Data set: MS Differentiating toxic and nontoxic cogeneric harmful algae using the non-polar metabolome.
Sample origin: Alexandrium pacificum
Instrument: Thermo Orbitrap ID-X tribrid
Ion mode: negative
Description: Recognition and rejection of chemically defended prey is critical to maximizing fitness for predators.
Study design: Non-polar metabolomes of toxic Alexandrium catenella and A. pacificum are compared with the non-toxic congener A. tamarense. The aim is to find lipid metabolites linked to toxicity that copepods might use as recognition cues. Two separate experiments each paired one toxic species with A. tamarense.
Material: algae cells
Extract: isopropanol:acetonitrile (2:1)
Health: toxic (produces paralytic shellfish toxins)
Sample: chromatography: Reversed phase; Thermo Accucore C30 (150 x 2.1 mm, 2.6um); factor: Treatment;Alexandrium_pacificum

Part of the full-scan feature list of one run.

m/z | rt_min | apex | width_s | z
425.176 | 0.82 | 2.2e5 | 6 | -
407.129 | 0.82 | 2.1e5 | 4 | -
425.195 | 0.82 | 2.0e5 | 6 | -
220.098 | 0.82 | 2.0e5 | 3 | -
377.119 | 0.82 | 1.9e5 | 3 | -
167.002 | 0.82 | 1.9e5 | 13 | -
265.039 | 0.82 | 1.8e5 | 8 | -
453.172 | 0.82 | 1.6e5 | 2 | -
291.065 | 0.82 | 1.4e5 | 3 | -
405.132 | 0.83 | 7.4e5 | 7 | -
433.164 | 0.83 | 6.5e5 | 6 | -
479.206 | 0.83 | 6.4e5 | 7 | -
239.093 | 0.83 | 5.9e5 | 8 | -
395.148 | 0.83 | 5.7e5 | 5 | -
389.137 | 0.83 | 5.4e5 | 7 | -
447.180 | 0.83 | 5.2e5 | 7 | 1
403.153 | 0.83 | 5.0e5 | 6 | -
491.206 | 0.83 | 4.9e5 | 7 | -
323.127 | 0.83 | 4.3e5 | 6 | -
283.119 | 0.83 | 4.3e5 | 7 | -
297.135 | 0.83 | 4.2e5 | 8 | -
367.153 | 0.83 | 4.2e5 | 7 | -
337.142 | 0.83 | 4.1e5 | 7 | -
507.201 | 0.83 | 3.9e5 | 8 | -
361.142 | 0.83 | 3.5e5 | 5 | -
337.124 | 0.83 | 3.4e5 | 7 | -
417.169 | 0.83 | 3.3e5 | 6 | -
411.161 | 0.83 | 3.3e5 | 7 | -
327.145 | 0.83 | 3.2e5 | 9 | -
411.179 | 0.83 | 3.1e5 | 7 | -
533.217 | 0.83 | 3.0e5 | 8 | -
535.233 | 0.83 | 3.0e5 | 9 | -
373.150 | 0.83 | 2.7e5 | 9 | -
487.219 | 0.83 | 2.5e5 | 9 | -
537.249 | 0.83 | 2.5e5 | 7 | -
359.126 | 0.83 | 2.4e5 | 3 | -
417.132 | 0.83 | 2.4e5 | 6 | -
289.130 | 0.83 | 2.4e5 | 8 | -
253.109 | 0.83 | 2.4e5 | 7 | -
319.132 | 0.83 | 2.2e5 | 6 | -
523.196 | 0.83 | 2.2e5 | 3 | -
401.137 | 0.83 | 2.1e5 | 4 | -
391.134 | 0.83 | 2.0e5 | 6 | -
403.117 | 0.83 | 2.0e5 | 4 | -
457.133 | 0.83 | 2.0e5 | 6 | -
377.101 | 0.83 | 2.0e5 | 5 | -
349.123 | 0.83 | 1.9e5 | 4 | -
549.212 | 0.83 | 1.9e5 | 8 | -
333.147 | 0.83 | 1.7e5 | 5 | -
433.127 | 0.83 | 1.6e5 | 2 | -
949.671 | 0.83 | 1.3e5 | 4 | -
723.503 | 0.84 | 6.7e5 | 7 | 1
325.129 | 0.84 | 6.5e5 | 8 | -
521.217 | 0.84 | 4.2e5 | 7 | 1
381.168 | 0.84 | 3.9e5 | 7 | -
173.030 | 0.84 | 3.9e5 | 14 | -
343.139 | 0.84 | 3.7e5 | 8 | -
375.158 | 0.84 | 3.7e5 | 6 | -
375.166 | 0.84 | 3.2e5 | 8 | -
317.160 | 0.84 | 3.0e5 | 8 | -
441.138 | 0.84 | 2.9e5 | 4 | -
563.226 | 0.84 | 2.7e5 | 7 | -
453.208 | 0.84 | 2.6e5 | 8 | -
475.211 | 0.84 | 2.6e5 | 8 | -
445.164 | 0.84 | 2.6e5 | 4 | -
407.166 | 0.84 | 2.5e5 | 5 | -
397.164 | 0.84 | 2.4e5 | 6 | -
715.471 | 0.84 | 2.3e5 | 10 | -
409.127 | 0.84 | 2.1e5 | 6 | -
299.114 | 0.84 | 2.0e5 | 8 | -
487.181 | 0.84 | 1.9e5 | 2 | -
269.104 | 0.84 | 1.9e5 | 7 | -
483.201 | 0.84 | 1.6e5 | 4 | -
477.154 | 0.84 | 1.6e5 | 4 | -
497.165 | 0.84 | 1.5e5 | 2 | -
593.237 | 0.84 | 1.4e5 | 2 | -
423.197 | 0.84 | 1.3e5 | 4 | -
155.865 | 0.85 | 9.0e5 | 7 | -
451.211 | 0.85 | 8.0e5 | 7 | -
283.130 | 0.85 | 6.7e5 | 8 | -
463.175 | 0.85 | 6.5e5 | 6 | 1
523.233 | 0.85 | 6.3e5 | 7 | 1
451.175 | 0.85 | 6.2e5 | 7 | -
437.195 | 0.85 | 6.0e5 | 7 | -
467.206 | 0.85 | 5.5e5 | 7 | -
377.173 | 0.85 | 5.3e5 | 7 | -
493.222 | 0.85 | 5.2e5 | 7 | -
461.195 | 0.85 | 4.8e5 | 7 | -
453.190 | 0.85 | 4.7e5 | 7 | -
299.150 | 0.85 | 4.5e5 | 8 | -
359.171 | 0.85 | 4.5e5 | 9 | -
419.184 | 0.85 | 4.5e5 | 8 | -
345.155 | 0.85 | 4.4e5 | 8 | -
495.201 | 0.85 | 3.9e5 | 6 | -
395.184 | 0.85 | 3.7e5 | 8 | -
475.175 | 0.85 | 3.7e5 | 6 | -
387.166 | 0.85 | 3.6e5 | 8 | -
537.212 | 0.85 | 3.5e5 | 6 | -
341.160 | 0.85 | 3.4e5 | 9 | -
317.124 | 0.85 | 3.4e5 | 8 | -
499.181 | 0.85 | 3.4e5 | 6 | -
565.242 | 0.85 | 3.3e5 | 7 | -
417.177 | 0.85 | 3.3e5 | 7 | -
413.182 | 0.85 | 3.3e5 | 10 | -
313.129 | 0.85 | 3.1e5 | 8 | -
369.155 | 0.85 | 3.0e5 | 8 | -
489.191 | 0.85 | 3.0e5 | 7 | -
285.135 | 0.85 | 3.0e5 | 7 | -
431.185 | 0.85 | 2.9e5 | 6 | -
465.227 | 0.85 | 2.9e5 | 9 | -
443.193 | 0.85 | 2.9e5 | 8 | -
257.140 | 0.85 | 2.8e5 | 8 | -
355.140 | 0.85 | 2.8e5 | 8 | -
473.203 | 0.85 | 2.7e5 | 9 | -
359.150 | 0.85 | 2.5e5 | 7 | -
443.154 | 0.85 | 2.4e5 | 4 | -
367.176 | 0.85 | 2.3e5 | 8 | -
483.149 | 0.85 | 2.2e5 | 4 | -
385.150 | 0.85 | 2.2e5 | 7 | -
361.150 | 0.85 | 2.2e5 | 7 | -
439.156 | 0.85 | 2.2e5 | 6 | -
479.187 | 0.85 | 2.2e5 | 3 | -
437.140 | 0.85 | 2.2e5 | 6 | -
317.928 | 0.85 | 2.1e5 | 6 | -
203.799 | 0.85 | 2.0e5 | 4 | -
547.233 | 0.85 | 2.0e5 | 8 | -
469.170 | 0.85 | 1.9e5 | 4 | -
453.214 | 0.85 | 1.9e5 | 9 | -
439.198 | 0.85 | 1.8e5 | 8 | -
345.111 | 0.85 | 1.7e5 | 3 | -
469.222 | 0.85 | 1.7e5 | 4 | -
435.197 | 0.85 | 1.6e5 | 7 | -
199.098 | 0.85 | 1.5e5 | 7 | -
405.150 | 0.85 | 1.5e5 | 4 | -
567.257 | 0.85 | 1.5e5 | 9 | -
411.166 | 0.85 | 1.5e5 | 4 | -
347.163 | 0.85 | 1.4e5 | 4 | -
689.404 | 0.86 | 8.2e5 | 7 | 1
679.375 | 0.86 | 6.7e5 | 5 | 1
423.179 | 0.86 | 6.3e5 | 8 | -
463.211 | 0.86 | 5.9e5 | 7 | -
423.143 | 0.86 | 5.7e5 | 7 | -
429.213 | 0.86 | 5.0e5 | 9 | -
257.104 | 0.86 | 4.7e5 | 8 | -
421.200 | 0.86 | 4.7e5 | 7 | -
343.176 | 0.86 | 4.7e5 | 7 | -
485.165 | 0.86 | 3.6e5 | 6 | -
259.119 | 0.86 | 3.5e5 | 8 | -
301.129 | 0.86 | 3.2e5 | 7 | -
409.200 | 0.86 | 2.9e5 | 7 | -
495.238 | 0.86 | 2.8e5 | 7 | -
321.147 | 0.86 | 2.8e5 | 5 | -
405.205 | 0.86 | 2.7e5 | 5 | -
195.103 | 0.86 | 2.6e5 | 7 | -
459.180 | 0.86 | 2.6e5 | 7 | -
439.211 | 0.86 | 2.5e5 | 7 | -
365.173 | 0.86 | 2.5e5 | 7 | -
353.160 | 0.86 | 2.5e5 | 8 | -
519.238 | 0.86 | 2.3e5 | 10 | -
323.150 | 0.86 | 2.3e5 | 9 | -
517.230 | 0.86 | 2.2e5 | 7 | -
491.170 | 0.86 | 2.1e5 | 5 | -
473.195 | 0.86 | 2.1e5 | 5 | -
379.171 | 0.86 | 2.1e5 | 4 | -
535.196 | 0.86 | 2.0e5 | 7 | -
341.124 | 0.86 | 1.9e5 | 4 | -
417.205 | 0.86 | 1.9e5 | 4 | -
465.208 | 0.86 | 1.9e5 | 6 | -
543.207 | 0.86 | 1.8e5 | 6 | -
329.124 | 0.86 | 1.7e5 | 8 | -
265.085 | 0.86 | 1.7e5 | 7 | -
381.155 | 0.86 | 1.6e5 | 4 | -
581.273 | 0.86 | 1.6e5 | 7 | -
379.176 | 0.86 | 1.5e5 | 6 | -
403.197 | 0.87 | 5.5e5 | 8 | -
433.200 | 0.87 | 5.0e5 | 7 | -
507.238 | 0.87 | 4.7e5 | 9 | -
329.161 | 0.87 | 4.4e5 | 8 | -
509.217 | 0.87 | 4.4e5 | 6 | -
435.216 | 0.87 | 4.3e5 | 8 | -
209.085 | 0.87 | 4.2e5 | 6 | -
391.189 | 0.87 | 4.0e5 | 7 | -
417.213 | 0.87 | 4.0e5 | 8 | -
315.145 | 0.87 | 4.0e5 | 7 | -
271.119 | 0.87 | 4.0e5 | 8 | -
457.208 | 0.87 | 3.8e5 | 9 | -
331.176 | 0.87 | 3.5e5 | 7 | -
383.171 | 0.87 | 3.2e5 | 8 | -
471.186 | 0.87 | 3.0e5 | 5 | -
427.198 | 0.87 | 2.9e5 | 8 | -
419.192 | 0.87 | 2.9e5 | 8 | -
489.227 | 0.87 | 2.8e5 | 7 | -
325.166 | 0.87 | 2.7e5 | 7 | -
389.174 | 0.87 | 2.7e5 | 7 | -
525.248 | 0.87 | 2.6e5 | 7 | -
331.140 | 0.87 | 2.6e5 | 7 | -
527.251 | 0.87 | 2.5e5 | 8 | -
379.189 | 0.87 | 2.5e5 | 7 | -
453.227 | 0.87 | 2.4e5 | 7 | -
709.453 | 0.87 | 2.3e5 | 6 | -
561.247 | 0.87 | 2.2e5 | 6 | -
331.095 | 0.87 | 2.2e5 | 9 | -
391.197 | 0.87 | 2.1e5 | 4 | -
421.181 | 0.87 | 2.1e5 | 5 | -
449.232 | 0.87 | 2.1e5 | 12 | -
557.260 | 0.87 | 2.0e5 | 10 | -
267.124 | 0.87 | 2.0e5 | 5 | -
539.228 | 0.87 | 2.0e5 | 8 | -
347.171 | 0.87 | 2.0e5 | 8 | -
481.203 | 0.87 | 1.9e5 | 7 | -
511.233 | 0.87 | 1.9e5 | 6 | -
259.156 | 0.87 | 1.8e5 | 8 | -
575.270 | 0.87 | 1.8e5 | 13 | -
469.209 | 0.87 | 1.8e5 | 8 | -
387.202 | 0.88 | 6.5e5 | 7 | -
357.155 | 0.88 | 5.0e5 | 7 | -
385.187 | 0.88 | 4.7e5 | 9 | -
371.171 | 0.88 | 4.6e5 | 8 | -
313.166 | 0.88 | 4.1e5 | 8 | -
549.249 | 0.88 | 4.1e5 | 6 | -
445.208 | 0.88 | 4.1e5 | 9 | -
273.135 | 0.88 | 4.0e5 | 9 | -
373.187 | 0.88 | 3.9e5 | 10 | -
505.222 | 0.88 | 3.8e5 | 8 | -
451.192 | 0.88 | 3.6e5 | 6 | -
311.150 | 0.88 | 3.4e5 | 8 | -
661.338 | 0.88 | 3.3e5 | 15 | 1
515.251 | 0.88 | 3.2e5 | 10 | -
481.185 | 0.88 | 3.2e5 | 8 | -
481.222 | 0.88 | 2.8e5 | 7 | -
491.243 | 0.88 | 2.7e5 | 10 | -
433.208 | 0.88 | 2.7e5 | 8 | -
579.257 | 0.88 | 2.7e5 | 7 | -
431.148 | 0.88 | 2.6e5 | 7 | -
509.253 | 0.88 | 2.5e5 | 7 | -
545.262 | 0.88 | 2.5e5 | 8 | -
271.156 | 0.88 | 2.4e5 | 7 | -
551.228 | 0.88 | 2.2e5 | 8 | -
533.254 | 0.88 | 2.2e5 | 7 | -
555.281 | 0.88 | 2.1e5 | 7 | -
517.222 | 0.88 | 2.0e5 | 4 | -
287.150 | 0.88 | 2.0e5 | 4 | -
287.114 | 0.88 | 1.9e5 | 8 | -
215.093 | 0.88 | 1.9e5 | 6 | -
601.286 | 0.88 | 1.9e5 | 12 | -
187.098 | 0.88 | 1.9e5 | 3 | -
477.235 | 0.88 | 1.9e5 | 7 | -
543.246 | 0.88 | 1.9e5 | 10 | -
467.170 | 0.88 | 1.9e5 | 6 | -
525.272 | 0.88 | 1.9e5 | 8 | -
185.082 | 0.88 | 1.8e5 | 4 | -
415.161 | 0.88 | 1.8e5 | 3 | -
493.258 | 0.88 | 1.7e5 | 9 | -
345.191 | 0.88 | 1.6e5 | 8 | -
337.166 | 0.88 | 1.6e5 | 5 | -
229.108 | 0.88 | 1.5e5 | 6 | -
415.197 | 0.89 | 4.2e5 | 8 | -
473.240 | 0.89 | 4.0e5 | 11 | -
401.182 | 0.89 | 4.0e5 | 8 | -
397.187 | 0.89 | 4.0e5 | 8 | -
487.256 | 0.89 | 3.8e5 | 12 | -
477.227 | 0.89 | 3.5e5 | 7 | -
489.235 | 0.89 | 3.2e5 | 8 | -
441.213 | 0.89 | 3.2e5 | 9 | -
215.129 | 0.89 | 3.0e5 | 7 | -
499.256 | 0.89 | 2.9e5 | 13 | -
521.253 | 0.89 | 2.9e5 | 7 | -
201.113 | 0.89 | 2.6e5 | 6 | -
531.246 | 0.89 | 2.6e5 | 8 | -
691.401 | 0.89 | 2.5e5 | 8 | -
475.256 | 0.89 | 2.5e5 | 9 | -
303.109 | 0.89 | 2.4e5 | 7 | -
447.216 | 0.89 | 2.2e5 | 9 | -
489.271 | 0.89 | 2.2e5 | 10 | -
551.264 | 0.89 | 2.2e5 | 7 | -
361.178 | 0.89 | 2.2e5 | 6 | -
617.317 | 0.89 | 2.1e5 | 12 | -
577.242 | 0.89 | 2.0e5 | 9 | -
513.235 | 0.89 | 1.9e5 | 8 | -
593.273 | 0.89 | 1.9e5 | 7 | -
311.114 | 0.89 | 1.7e5 | 8 | -
363.194 | 0.89 | 1.6e5 | 11 | -
444.232 | 0.89 | 1.4e5 | 6 | -
357.192 | 0.90 | 7.7e5 | 8 | -
459.224 | 0.90 | 5.6e5 | 9 | 1
371.207 | 0.90 | 5.5e5 | 10 | -
385.223 | 0.90 | 5.3e5 | 13 | -
431.193 | 0.90 | 4.6e5 | 8 | -
415.234 | 0.90 | 4.5e5 | 12 | -
517.267 | 0.90 | 4.3e5 | 8 | -
399.202 | 0.90 | 4.3e5 | 9 | -
243.124 | 0.90 | 4.3e5 | 5 | -
533.262 | 0.90 | 3.9e5 | 8 | -
327.181 | 0.90 | 3.9e5 | 9 | -
447.224 | 0.90 | 3.8e5 | 7 | -
242.177 | 0.90 | 3.7e5 | 6 | -
501.235 | 0.90 | 3.7e5 | 8 | -
455.229 | 0.90 | 3.3e5 | 10 | -
471.224 | 0.90 | 3.3e5 | 9 | -
399.166 | 0.90 | 3.2e5 | 8 | -
297.171 | 0.90 | 3.1e5 | 12 | -
485.240 | 0.90 | 3.1e5 | 10 | -
323.186 | 0.90 | 2.9e5 | 7 | -
301.166 | 0.90 | 2.9e5 | 9 | -
559.276 | 0.90 | 2.8e5 | 8 | -
563.262 | 0.90 | 2.6e5 | 5 | -
557.296 | 0.90 | 2.3e5 | 13 | -
339.145 | 0.90 | 2.3e5 | 9 | -
381.192 | 0.90 | 2.3e5 | 10 | -
241.109 | 0.90 | 2.1e5 | 8 | -
499.219 | 0.90 | 1.9e5 | 5 | -
479.242 | 0.90 | 1.9e5 | 6 | -
461.203 | 0.90 | 1.8e5 | 9 | -
591.257 | 0.90 | 1.4e5 | 4 | -
311.187 | 0.91 | 5.1e5 | 12 | -
255.161 | 0.91 | 4.4e5 | 8 | -
315.181 | 0.91 | 4.2e5 | 8 | -
475.219 | 0.91 | 4.0e5 | 9 | -
165.837 | 0.91 | 4.0e5 | 8 | -
389.182 | 0.91 | 3.8e5 | 8 | -
431.229 | 0.91 | 3.8e5 | 9 | -
445.245 | 0.91 | 3.6e5 | 11 | -
503.251 | 0.91 | 3.4e5 | 10 | -
461.240 | 0.91 | 3.3e5 | 9 | -
163.840 | 0.91 | 3.0e5 | 8 | -
411.203 | 0.91 | 3.0e5 | 10 | -
469.245 | 0.91 | 2.9e5 | 12 | -
429.177 | 0.91 | 2.0e5 | 7 | -
575.307 | 0.91 | 2.0e5 | 9 | -
505.266 | 0.91 | 1.9e5 | 8 | -
1009.705 | 0.91 | 1.9e5 | 4 | -
483.224 | 0.91 | 1.8e5 | 9 | -
431.171 | 0.91 | 1.8e5 | 6 | -
599.307 | 0.91 | 1.8e5 | 13 | -
441.177 | 0.91 | 1.6e5 | 4 | -
273.171 | 0.91 | 1.5e5 | 5 | -
449.150 | 0.91 | 8.6e5 | 8 | 1
325.202 | 0.91 | 7.0e5 | 10 | -
350.126 | 0.91 | 6.0e5 | 8 | -
443.229 | 0.91 | 4.9e5 | 10 | -
731.432 | 0.91 | 4.4e5 | 9 | -
285.171 | 0.91 | 3.7e5 | 9 | -
355.176 | 0.91 | 3.7e5 | 9 | -
283.155 | 0.91 | 3.7e5 | 7 | -
383.207 | 0.91 | 3.3e5 | 10 | -
339.181 | 0.91 | 3.3e5 | 9 | -
441.250 | 0.91 | 3.2e5 | 13 | -
369.192 | 0.91 | 3.0e5 | 9 | -
473.276 | 0.91 | 3.0e5 | 18 | -
573.291 | 0.91 | 2.7e5 | 14 | -
269.140 | 0.91 | 2.6e5 | 9 | -
375.202 | 0.91 | 2.5e5 | 7 | -
511.256 | 0.91 | 2.3e5 | 12 | -
569.296 | 0.91 | 2.0e5 | 10 | -
587.307 | 0.91 | 2.0e5 | 13 | -
589.286 | 0.91 | 2.0e5 | 13 | -
497.222 | 0.91 | 1.8e5 | 9 | -
519.246 | 0.91 | 1.8e5 | 11 | -
419.229 | 0.91 | 1.7e5 | 4 | -
1523.000 | 0.91 | 1.7e5 | 2 | -
309.171 | 0.91 | 1.6e5 | 13 | -
409.223 | 0.91 | 1.5e5 | 14 | -
608.262 | 0.91 | 1.4e5 | 8 | -
577.286 | 0.91 | 1.4e5 | 8 | -
457.245 | 0.92 | 4.2e5 | 11 | -
401.218 | 0.92 | 4.1e5 | 10 | -
241.145 | 0.92 | 3.9e5 | 7 | -
385.166 | 0.92 | 3.3e5 | 7 | -
529.267 | 0.92 | 3.3e5 | 10 | -
309.135 | 0.92 | 3.2e5 | 8 | -
397.223 | 0.92 | 3.0e5 | 13 | -
531.282 | 0.92 | 2.6e5 | 9 | -
173.435 | 0.92 | 2.6e5 | 12 | -
329.197 | 0.92 | 2.5e5 | 10 | -
359.207 | 0.92 | 2.5e5 | 12 | -
497.240 | 0.92 | 2.3e5 | 11 | -
459.260 | 0.92 | 2.3e5 | 13 | -
419.221 | 0.92 | 2.2e5 | 12 | -
227.129 | 0.92 | 2.1e5 | 7 | -
559.312 | 0.92 | 2.0e5 | 13 | -
603.302 | 0.92 | 1.9e5 | 8 | -
403.234 | 0.92 | 1.9e5 | 7 | -
423.203 | 0.92 | 1.7e5 | 4 | -
601.323 | 0.92 | 1.7e5 | 13 | -
583.312 | 0.92 | 1.4e5 | 13 | -
589.322 | 0.92 | 1.3e5 | 10 | -
427.234 | 0.93 | 3.9e5 | 22 | -
343.212 | 0.93 | 3.8e5 | 13 | -
229.145 | 0.93 | 3.3e5 | 8 | -
501.271 | 0.93 | 3.2e5 | 13 | -
543.282 | 0.93 | 2.8e5 | 9 | -
288.937 | 0.93 | 2.4e5 | 12 | -
515.287 | 0.93 | 2.4e5 | 15 | -
287.187 | 0.93 | 2.1e5 | 6 | -
385.169 | 0.93 | 2.0e5 | 6 | -
541.267 | 0.93 | 1.9e5 | 9 | -
395.208 | 0.93 | 1.9e5 | 8 | -
267.161 | 0.93 | 1.9e5 | 4 | -
423.185 | 0.93 | 1.6e5 | 6 | -
462.964 | 0.93 | 1.6e5 | 9 | -
